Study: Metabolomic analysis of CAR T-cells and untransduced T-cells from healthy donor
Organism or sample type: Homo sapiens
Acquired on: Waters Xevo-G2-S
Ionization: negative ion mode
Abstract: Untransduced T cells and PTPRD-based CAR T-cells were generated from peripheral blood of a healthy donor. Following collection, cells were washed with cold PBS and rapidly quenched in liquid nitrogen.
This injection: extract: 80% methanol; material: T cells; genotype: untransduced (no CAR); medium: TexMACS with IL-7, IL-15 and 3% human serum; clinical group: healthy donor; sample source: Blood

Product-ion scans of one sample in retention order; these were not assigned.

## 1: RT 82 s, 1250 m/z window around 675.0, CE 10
weak (below 10%):
80.0, 166.9, 176.9, 198.9, 211.0, 240.9, 295.0, 313.0, 362.0, 402.0, 425.0, 566.1, 650.1
medium (10-30%):
111.0, 160.8, 162.8, 186.0, 191.0, 241.0, 273.0, 282.0, 292.8, 385.0, 403.0, 558.9, 587.0, 607.1
strong (30-70%):
79.0, 97.0, 158.9, 279.1, 323.0, 565.1, 628.1
very strong (above 70% of base peak):
128.0, 606.1

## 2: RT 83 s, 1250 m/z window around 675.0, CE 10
weak (below 10%):
80.0, 160.8, 162.8, 166.9, 180.1, 191.0, 198.9, 211.0, 240.9, 285.9, 292.8, 295.0, 362.0, 402.0, 425.0, 566.1, 650.1
medium (10-30%):
111.0, 186.0, 241.0, 273.0, 279.1, 282.0, 385.0, 403.0, 558.9, 587.0, 607.1
strong (30-70%):
79.0, 97.0, 158.9, 323.0, 565.1, 628.1
very strong (above 70% of base peak):
128.0, 606.1

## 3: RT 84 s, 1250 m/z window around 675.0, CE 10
weak (below 10%):
80.0, 166.9, 176.9, 198.9, 202.1, 211.0, 240.9, 292.8, 313.0, 362.0, 402.0, 425.0, 426.0, 566.1, 629.1, 650.1
medium (10-30%):
111.0, 180.1, 186.0, 241.0, 273.0, 279.1, 282.0, 385.0, 403.0, 558.9, 587.0, 607.1
strong (30-70%):
79.0, 97.0, 128.0, 158.9, 323.0, 565.1, 628.1
very strong (above 70% of base peak):
606.1

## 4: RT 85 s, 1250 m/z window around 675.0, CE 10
weak (below 10%):
80.0, 111.0, 163.0, 176.9, 186.0, 198.9, 211.0, 292.8, 313.0, 344.0, 362.0, 402.0, 425.0, 426.0, 442.0, 566.1, 629.1, 650.1
medium (10-30%):
128.0, 180.1, 202.1, 241.0, 273.0, 282.0, 385.0, 403.0, 558.9, 587.0, 607.1
strong (30-70%):
79.0, 97.0, 158.9, 323.0, 565.1, 628.1
very strong (above 70% of base peak):
606.1

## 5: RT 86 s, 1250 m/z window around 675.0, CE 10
weak (below 10%):
111.0, 166.9, 176.9, 198.9, 202.1, 211.0, 240.9, 313.0, 344.0, 362.0, 402.0, 426.0, 442.0, 566.1, 629.1, 650.1
medium (10-30%):
80.0, 128.0, 180.1, 241.0, 273.0, 282.0, 292.8, 385.0, 403.0, 425.0, 558.9, 587.0, 607.1
strong (30-70%):
79.0, 97.0, 158.9, 323.0, 565.1, 628.1
very strong (above 70% of base peak):
606.1

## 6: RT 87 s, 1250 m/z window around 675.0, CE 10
weak (below 10%):
111.0, 128.0, 134.1, 166.9, 176.9, 180.1, 198.9, 211.0, 216.9, 260.9, 313.0, 362.0, 402.0, 426.0, 566.1, 629.1, 650.1
medium (10-30%):
80.0, 241.0, 273.0, 282.0, 292.8, 385.0, 403.0, 425.0, 442.0, 558.9, 587.0, 607.1
strong (30-70%):
79.0, 97.0, 158.9, 323.0, 565.1, 628.1
very strong (above 70% of base peak):
606.1

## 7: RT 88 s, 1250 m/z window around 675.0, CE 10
weak (below 10%):
110.0, 128.0, 130.1, 136.9, 166.9, 180.9, 211.0, 216.9, 254.9, 313.0, 402.0, 426.0, 566.1, 650.1
medium (10-30%):
80.0, 111.0, 134.1, 198.9, 241.0, 273.0, 282.0, 292.8, 385.0, 403.0, 425.0, 442.0, 558.9, 587.0, 607.1
strong (30-70%):
79.0, 97.0, 158.9, 323.0, 565.1, 628.1
very strong (above 70% of base peak):
606.1

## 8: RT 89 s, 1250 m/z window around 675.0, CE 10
weak (below 10%):
216.9, 254.9, 283.2
medium (10-30%):
80.0, 110.0, 111.0, 134.1, 136.9, 180.9, 188.1, 198.9, 211.0, 241.0, 250.0, 260.1, 273.0, 282.0, 292.8, 313.0, 345.1, 385.0, 403.0, 425.0, 426.0, 442.0, 587.0, 607.1, 628.1
strong (30-70%):
79.0, 97.0, 130.1, 158.9, 323.0, 558.9, 565.1
very strong (above 70% of base peak):
606.1

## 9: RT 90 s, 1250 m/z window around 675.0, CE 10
medium (10-30%):
80.0, 110.0, 111.0, 134.1, 136.9, 198.1, 198.9, 230.9, 241.0, 250.0, 252.0, 254.9, 260.1, 273.0, 282.0, 283.2, 335.1, 425.0, 426.0, 442.0, 587.0, 607.1, 628.1
strong (30-70%):
158.9, 188.1, 292.8, 323.0, 345.1, 385.0, 403.0, 558.9, 565.1
very strong (above 70% of base peak):
79.0, 97.0, 130.1, 606.1

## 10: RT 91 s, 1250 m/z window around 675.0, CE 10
medium (10-30%):
111.0, 134.1, 136.9, 198.1, 198.9, 216.9, 230.9, 250.0, 252.0, 273.0, 282.0, 283.2, 335.1, 385.0, 425.0, 426.0, 430.2, 442.0, 587.0, 607.1, 628.1
strong (30-70%):
80.0, 110.0, 188.1, 260.1, 292.8, 323.0, 345.1, 403.0, 558.9, 565.1
very strong (above 70% of base peak):
79.0, 97.0, 130.1, 158.9, 606.1

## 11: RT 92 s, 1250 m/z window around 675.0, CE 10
medium (10-30%):
111.0, 134.1, 138.9, 160.8, 162.8, 188.0, 198.1, 198.9, 230.9, 237.1, 250.0, 254.9, 273.0, 283.2, 313.0, 345.1, 385.0, 425.0, 426.0, 442.0, 587.0, 607.1, 628.1
strong (30-70%):
80.0, 110.0, 260.1, 292.8, 323.0, 403.0, 558.9, 565.1
very strong (above 70% of base peak):
79.0, 97.0, 130.1, 158.9, 606.1

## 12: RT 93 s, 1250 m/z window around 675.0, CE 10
medium (10-30%):
99.9, 110.0, 111.0, 118.9, 134.1, 136.9, 138.9, 160.8, 162.8, 173.0, 198.9, 237.1, 260.1, 273.0, 274.9, 280.9, 295.0, 313.0, 385.0, 426.0, 587.0, 628.1
strong (30-70%):
80.0, 117.0, 130.1, 139.0, 158.9, 292.8, 323.0, 403.0, 442.0, 565.1
very strong (above 70% of base peak):
79.0, 97.0, 558.9, 606.1

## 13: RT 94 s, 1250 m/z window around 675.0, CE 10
medium (10-30%):
99.9, 118.9, 130.1, 134.1, 135.0, 136.9, 138.9, 160.8, 162.8, 166.9, 201.0, 216.9, 237.1, 273.0, 280.9, 290.8, 301.0, 385.0, 425.0, 426.0, 442.0
strong (30-70%):
80.0, 117.0, 139.0, 158.9, 173.0, 274.9, 292.8, 295.0, 323.0, 403.0, 565.1, 606.1
very strong (above 70% of base peak):
79.0, 97.0, 558.9

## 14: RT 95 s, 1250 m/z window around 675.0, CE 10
medium (10-30%):
99.9, 118.9, 134.1, 135.0, 138.9, 152.9, 157.0, 160.8, 162.8, 173.0, 190.9, 201.0, 216.9, 260.1, 273.0, 274.9, 280.9, 301.0, 309.8, 385.0, 426.0, 442.0, 565.1
strong (30-70%):
80.0, 117.0, 130.1, 139.0, 158.9, 292.8, 295.0, 323.0, 403.0, 606.1
very strong (above 70% of base peak):
79.0, 97.0, 558.9

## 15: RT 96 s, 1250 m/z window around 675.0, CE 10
medium (10-30%):
80.0, 117.0, 134.1, 135.0, 136.9, 138.9, 139.0, 160.8, 162.8, 173.0, 198.1, 216.9, 237.1, 250.0, 252.0, 267.1, 274.9, 283.2, 286.1, 323.0, 426.0, 430.2, 442.0, 565.1, 587.0
strong (30-70%):
158.9, 188.1, 260.1, 292.8, 345.1, 403.0, 606.1
very strong (above 70% of base peak):
79.0, 97.0, 130.1, 558.9

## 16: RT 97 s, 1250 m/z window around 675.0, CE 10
medium (10-30%):
80.0, 130.1, 134.1, 135.0, 136.9, 138.9, 158.9, 160.8, 190.0, 198.1, 216.9, 237.1, 250.0, 252.0, 267.1, 270.0, 285.1, 321.1, 323.0, 329.2, 335.1, 403.0, 426.0, 430.2, 442.0, 587.0, 606.1
strong (30-70%):
79.0, 97.0, 188.1, 260.1, 283.2, 292.8, 345.1, 558.9
very strong (above 70% of base peak):
130.1

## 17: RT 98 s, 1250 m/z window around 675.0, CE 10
medium (10-30%):
80.0, 128.0, 130.1, 134.1, 136.9, 138.9, 158.9, 180.9, 190.0, 198.1, 198.9, 216.9, 237.1, 250.0, 252.0, 270.0, 285.1, 323.0, 329.2, 335.1, 403.0, 430.2, 442.0, 587.0, 606.1
strong (30-70%):
79.0, 97.0, 135.0, 188.1, 260.1, 267.1, 283.2, 292.8, 345.1, 558.9
very strong (above 70% of base peak):
130.1

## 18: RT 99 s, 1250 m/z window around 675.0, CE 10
medium (10-30%):
80.0, 108.0, 118.9, 128.0, 130.1, 134.1, 136.9, 138.9, 150.0, 180.9, 190.0, 198.1, 198.9, 216.9, 237.1, 250.0, 252.0, 283.2, 309.8, 323.0, 335.1, 403.0, 426.0, 442.0, 606.1
strong (30-70%):
79.0, 97.0, 158.9, 188.1, 260.1, 267.1, 292.8, 345.1, 558.9
very strong (above 70% of base peak):
130.1, 135.0

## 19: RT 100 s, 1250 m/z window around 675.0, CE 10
weak (below 10%):
150.0, 243.9, 268.1
medium (10-30%):
80.0, 99.9, 108.0, 118.9, 128.0, 134.1, 136.9, 138.9, 147.9, 158.9, 175.0, 180.9, 188.1, 198.1, 198.9, 216.9, 237.1, 250.0, 260.1, 290.8, 309.8, 328.1, 403.0, 426.0, 442.0, 606.1
strong (30-70%):
79.0, 97.0, 130.1, 267.1, 292.8, 558.9
very strong (above 70% of base peak):
135.0

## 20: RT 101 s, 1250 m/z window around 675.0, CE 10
weak (below 10%):
92.9
medium (10-30%):
80.0, 99.9, 108.0, 118.9, 128.0, 130.1, 131.0, 134.1, 136.9, 138.9, 147.9, 166.9, 175.0, 180.9, 198.9, 207.9, 216.9, 225.9, 237.1, 243.9, 260.1, 290.8, 309.8, 328.1, 403.0, 426.0, 442.0, 606.1
strong (30-70%):
79.0, 97.0, 158.9, 267.1, 292.8, 558.9
very strong (above 70% of base peak):
135.0

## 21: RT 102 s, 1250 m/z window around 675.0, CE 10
medium (10-30%):
92.9, 99.9, 118.9, 128.0, 130.1, 131.0, 136.9, 138.9, 147.9, 162.9, 175.0, 178.9, 180.9, 198.9, 207.9, 216.9, 225.9, 237.1, 243.9, 290.8, 309.8, 328.1, 403.0, 426.0, 442.0, 486.2, 606.1
strong (30-70%):
80.0, 97.0, 134.1, 158.9, 267.1
very strong (above 70% of base peak):
79.0, 135.0, 292.8, 558.9

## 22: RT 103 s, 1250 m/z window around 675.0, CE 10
medium (10-30%):
80.0, 92.9, 99.9, 118.9, 131.0, 135.0, 136.9, 136.9, 147.9, 164.9, 180.9, 181.1, 198.9, 207.9, 216.9, 225.9, 237.1, 243.9, 290.8, 309.8, 323.0, 328.1, 403.0, 426.0, 442.0, 508.2, 606.1
strong (30-70%):
134.1, 138.9, 158.9, 175.0, 486.2
very strong (above 70% of base peak):
79.0, 97.0, 292.8, 558.9

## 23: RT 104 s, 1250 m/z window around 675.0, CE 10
medium (10-30%):
92.9, 99.9, 118.9, 121.0, 128.0, 131.0, 133.1, 136.9, 137.0, 147.9, 178.9, 180.9, 181.1, 198.9, 207.9, 225.9, 237.1, 290.8, 309.8, 403.0, 426.0, 442.0, 606.1
strong (30-70%):
80.0, 97.0, 134.1, 138.9, 158.9, 175.0, 216.9, 243.9, 486.2, 508.2
very strong (above 70% of base peak):
79.0, 292.8, 558.9

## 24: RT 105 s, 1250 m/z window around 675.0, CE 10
medium (10-30%):
80.0, 92.9, 99.9, 118.9, 131.0, 133.1, 136.9, 137.0, 147.0, 147.9, 166.9, 178.9, 180.9, 196.9, 198.9, 207.9, 216.9, 225.9, 237.1, 243.9, 290.8, 309.8, 403.0, 426.0, 442.0, 508.2, 559.9
strong (30-70%):
97.0, 134.1, 138.9, 158.9, 175.0, 486.2
very strong (above 70% of base peak):
79.0, 292.8, 558.9

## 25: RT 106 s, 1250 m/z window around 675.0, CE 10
medium (10-30%):
80.0, 92.9, 99.9, 118.9, 131.0, 133.1, 136.9, 137.0, 147.0, 147.9, 164.9, 166.9, 178.9, 180.9, 196.9, 198.9, 207.9, 214.9, 216.9, 225.9, 237.1, 290.8, 309.8, 403.0, 426.0, 442.0, 486.2
strong (30-70%):
97.0, 134.1, 138.9, 158.9, 175.0, 243.9
very strong (above 70% of base peak):
79.0, 292.8, 558.9

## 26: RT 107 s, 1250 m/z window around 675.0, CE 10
medium (10-30%):
80.0, 92.9, 99.9, 118.9, 128.0, 131.0, 136.9, 137.0, 147.0, 147.9, 164.9, 166.9, 178.9, 180.9, 196.9, 198.9, 207.9, 225.9, 237.1, 290.8, 309.8, 403.0, 426.0, 442.0, 534.9, 559.9
strong (30-70%):
97.0, 134.1, 138.9, 158.9, 175.0, 216.9, 243.9
very strong (above 70% of base peak):
79.0, 292.8, 558.9

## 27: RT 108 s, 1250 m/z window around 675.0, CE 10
medium (10-30%):
80.0, 92.9, 99.9, 118.9, 120.9, 128.0, 131.0, 147.0, 147.9, 164.9, 166.9, 178.9, 180.9, 196.9, 198.9, 207.9, 214.9, 230.9, 237.1, 290.8, 309.8, 403.0, 426.0, 559.9
strong (30-70%):
97.0, 134.1, 136.9, 138.9, 158.9, 175.0, 216.9, 225.9, 243.9
very strong (above 70% of base peak):
79.0, 292.8, 558.9

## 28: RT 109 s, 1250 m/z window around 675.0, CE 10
medium (10-30%):
80.0, 92.9, 99.9, 118.9, 120.9, 131.0, 136.9, 137.0, 147.0, 147.9, 164.9, 166.9, 178.9, 180.9, 198.9, 207.9, 216.9, 237.1, 290.8, 309.8, 346.1, 403.0, 426.0, 442.0, 462.1, 484.1
strong (30-70%):
97.0, 134.1, 138.9, 158.9, 175.0, 225.9, 243.9
very strong (above 70% of base peak):
79.0, 292.8, 558.9

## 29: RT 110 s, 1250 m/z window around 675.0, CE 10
medium (10-30%):
80.0, 92.9, 99.9, 118.9, 131.0, 136.9, 147.0, 147.9, 164.9, 166.9, 178.9, 180.9, 196.9, 198.9, 207.9, 216.9, 237.1, 243.9, 274.9, 290.8, 309.8, 346.1, 403.0, 426.0, 559.9
strong (30-70%):
97.0, 134.1, 138.9, 158.9, 175.0, 225.9, 462.1, 484.1
very strong (above 70% of base peak):
79.0, 292.8, 558.9

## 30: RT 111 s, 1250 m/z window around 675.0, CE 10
medium (10-30%):
80.0, 99.9, 118.9, 131.0, 147.0, 147.9, 164.9, 166.9, 178.9, 180.9, 196.9, 198.9, 207.9, 214.9, 216.9, 237.1, 290.8, 309.8, 346.1, 403.0, 426.0, 506.0, 559.9
strong (30-70%):
97.0, 134.1, 136.9, 138.9, 158.9, 175.0, 225.9, 243.9, 462.1, 484.1
very strong (above 70% of base peak):
79.0, 292.8, 558.9

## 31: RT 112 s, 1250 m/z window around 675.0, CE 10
medium (10-30%):
80.0, 92.9, 99.9, 118.9, 120.9, 131.0, 136.9, 137.0, 147.0, 147.9, 158.9, 166.9, 178.9, 196.9, 198.9, 207.9, 214.9, 216.9, 225.9, 237.1, 290.8, 309.8, 346.1, 403.0, 426.0, 506.0
strong (30-70%):
97.0, 138.9, 175.0, 243.9, 484.1
very strong (above 70% of base peak):
79.0, 134.1, 292.8, 462.1, 558.9

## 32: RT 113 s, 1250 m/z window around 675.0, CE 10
medium (10-30%):
80.0, 99.9, 118.9, 131.0, 136.9, 137.0, 147.0, 147.9, 164.9, 166.9, 178.9, 180.9, 196.9, 198.9, 207.9, 211.0, 216.9, 225.9, 237.1, 290.8, 309.8, 346.1, 426.0, 463.1, 506.0
strong (30-70%):
97.0, 138.9, 158.9, 175.0, 243.9, 484.1
very strong (above 70% of base peak):
79.0, 134.1, 292.8, 462.1, 558.9

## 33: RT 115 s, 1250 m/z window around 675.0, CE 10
medium (10-30%):
80.0, 99.9, 118.9, 120.9, 131.0, 138.9, 147.0, 147.9, 158.9, 160.1, 178.9, 180.9, 196.9, 198.9, 207.9, 211.0, 216.9, 225.9, 237.1, 243.9, 290.8, 309.8, 463.1, 500.0, 506.0, 559.9
strong (30-70%):
97.0, 136.9, 175.0, 292.8, 346.1, 484.1, 558.9
very strong (above 70% of base peak):
79.0, 134.1, 462.1

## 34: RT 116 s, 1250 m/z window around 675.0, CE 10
weak (below 10%):
147.0, 180.9, 237.1, 254.0, 364.1
medium (10-30%):
80.0, 99.9, 118.9, 131.0, 136.9, 138.9, 147.9, 158.9, 160.1, 175.0, 198.9, 207.9, 211.0, 216.9, 225.9, 243.9, 290.8, 309.8, 346.1, 368.0, 463.1, 485.1, 500.0, 506.0
strong (30-70%):
97.0, 292.8, 484.1, 558.9
very strong (above 70% of base peak):
79.0, 134.1, 462.1

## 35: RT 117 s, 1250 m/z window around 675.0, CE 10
weak (below 10%):
99.9, 118.9, 131.0, 136.9, 147.9, 158.9, 198.9, 207.9, 216.9, 225.9, 250.1, 266.1, 290.8, 309.8, 364.1, 390.0, 522.0
medium (10-30%):
138.9, 160.1, 175.0, 211.0, 243.9, 254.0, 292.8, 346.1, 368.0, 463.1, 485.1, 500.0, 506.0
strong (30-70%):
79.0, 97.0, 558.9
very strong (above 70% of base peak):
134.1, 462.1, 484.1

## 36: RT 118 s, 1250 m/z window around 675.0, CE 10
weak (below 10%):
99.9, 118.9, 131.0, 138.9, 147.9, 158.9, 206.1, 207.9, 216.9, 225.9, 237.1, 243.9, 250.1, 254.0, 266.1, 309.8, 356.0, 364.1, 522.0
medium (10-30%):
136.9, 160.1, 175.0, 211.0, 292.8, 346.1, 368.0, 463.1, 485.1, 500.0, 506.0, 558.9
strong (30-70%):
79.0, 97.0
very strong (above 70% of base peak):
134.1, 462.1, 484.1

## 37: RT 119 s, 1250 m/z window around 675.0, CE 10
weak (below 10%):
99.9, 118.9, 131.0, 147.9, 158.9, 160.1, 206.1, 207.9, 211.0, 216.9, 225.9, 250.1, 254.0, 266.1, 309.8, 356.0, 364.1, 390.0, 522.0
medium (10-30%):
136.9, 138.9, 175.0, 243.9, 292.8, 346.1, 368.0, 463.1, 485.1, 500.0, 506.0, 558.9
strong (30-70%):
79.0, 97.0, 134.1, 484.1
very strong (above 70% of base peak):
462.1

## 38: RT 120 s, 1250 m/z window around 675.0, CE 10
weak (below 10%):
99.9, 118.9, 131.0, 136.9, 147.9, 160.1, 198.9, 207.9, 216.9, 237.1, 250.1, 266.1, 290.8, 309.8, 364.1, 522.0
medium (10-30%):
138.9, 158.9, 175.0, 211.0, 225.9, 243.9, 254.0, 346.1, 368.0, 463.1, 485.1, 500.0, 506.0
strong (30-70%):
79.0, 97.0, 292.8, 484.1, 558.9
very strong (above 70% of base peak):
134.1, 462.1

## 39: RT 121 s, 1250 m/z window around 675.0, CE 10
weak (below 10%):
99.9, 118.9, 147.0, 147.9, 158.9, 160.1, 178.9, 198.9, 237.1, 254.0, 266.1, 364.1
medium (10-30%):
131.0, 136.9, 138.9, 175.0, 207.9, 211.0, 216.9, 225.9, 243.9, 309.8, 346.1, 368.0, 463.1, 485.1, 500.0, 506.0, 522.0
strong (30-70%):
79.0, 97.0, 292.8, 558.9
very strong (above 70% of base peak):
134.1, 462.1, 484.1

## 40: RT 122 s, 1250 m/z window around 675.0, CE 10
weak (below 10%):
211.0, 267.1
medium (10-30%):
99.9, 118.9, 131.0, 136.9, 138.9, 147.0, 147.9, 158.9, 175.0, 178.9, 196.9, 198.9, 207.9, 216.9, 225.9, 237.1, 243.9, 245.1, 290.8, 309.8, 346.1, 365.1, 368.0, 463.1, 485.1, 500.0, 506.0
strong (30-70%):
79.0, 97.0, 292.8, 484.1, 558.9
very strong (above 70% of base peak):
134.1, 462.1
